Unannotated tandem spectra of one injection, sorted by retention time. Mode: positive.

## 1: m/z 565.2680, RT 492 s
* (115.082,45)
* (166.117,41)
* (174.033,46)
* (188.108,100)
* (322.259,49)
* (379.175,71)
* (397.137,62)
* (438.219,46)
* (529.258,49)
* (556.285,45)

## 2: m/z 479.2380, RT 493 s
* (84.966,23)
* (220.141,20)
* (261.080,23)
* (336.205,23)
* (341.198,26)
* (411.212,59)
* (412.201,32)
* (416.300,35)
* (461.249,26)
* (479.235,100)

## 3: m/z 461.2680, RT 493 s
* (204.148,9)
* (273.181,16)
* (280.044,10)
* (293.107,100)
* (333.140,10)
* (349.172,11)
* (375.204,9)
* (386.172,13)
* (395.195,9)
* (461.273,29)

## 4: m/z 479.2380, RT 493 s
* (137.089,79)
* (191.067,53)
* (277.097,57)
* (307.109,65)
* (336.291,59)
* (341.128,53)
* (411.190,50)
* (411.201,100)
* (439.198,79)
* (439.239,51)

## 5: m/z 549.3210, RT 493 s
* (281.136,4)
* (294.195,4)
* (319.163,7)
* (321.143,4)
* (351.145,4)
* (381.158,100)
* (382.170,6)
* (509.206,4)

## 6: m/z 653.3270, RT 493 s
* (149.031,12)
* (207.067,18)
* (337.131,16)
* (358.154,14)
* (369.672,17)
* (399.210,12)
* (413.121,100)
* (429.238,14)
* (485.185,43)
* (575.109,18)

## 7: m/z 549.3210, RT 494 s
* (233.230,4)
* (254.165,4)
* (318.246,6)
* (381.157,100)
* (387.122,9)
* (433.243,4)
* (434.837,5)
* (436.238,4)
* (465.185,6)
* (493.456,4)

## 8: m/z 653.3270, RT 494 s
* (337.099,39)
* (337.111,46)
* (360.238,16)
* (365.185,17)
* (413.125,100)
* (413.140,23)
* (485.189,46)
* (518.604,19)
* (524.641,35)
* (653.330,98)

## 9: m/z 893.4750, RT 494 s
* (89.060,3)
* (505.100,3)
* (536.429,6)
* (599.317,3)
* (622.131,7)
* (804.439,3)
* (806.963,8)
* (853.060,3)
* (866.026,3)
* (893.468,100)

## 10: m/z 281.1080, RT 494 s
* (95.084,38)
* (103.059,43)
* (105.072,39)
* (119.087,46)
* (121.062,40)
* (121.070,100)
* (131.089,39)
* (133.060,55)
* (133.068,96)
* (173.101,42)

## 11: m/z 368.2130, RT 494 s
* (133.067,54)
* (134.072,8)
* (151.077,21)
* (179.107,16)
* (217.123,12)
* (235.132,100)
* (235.142,60)
* (236.132,9)
* (281.140,32)
* (327.192,10)

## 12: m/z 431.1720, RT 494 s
* (105.033,64)
* (149.031,73)
* (163.117,70)
* (223.129,59)
* (242.165,63)
* (287.138,93)
* (303.249,64)
* (338.116,74)
* (402.752,100)
* (413.182,57)

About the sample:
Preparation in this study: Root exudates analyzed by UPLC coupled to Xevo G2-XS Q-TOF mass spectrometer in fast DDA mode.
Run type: pooled QC
Study: CoverCrop RootExudates LCMS/MS DDA
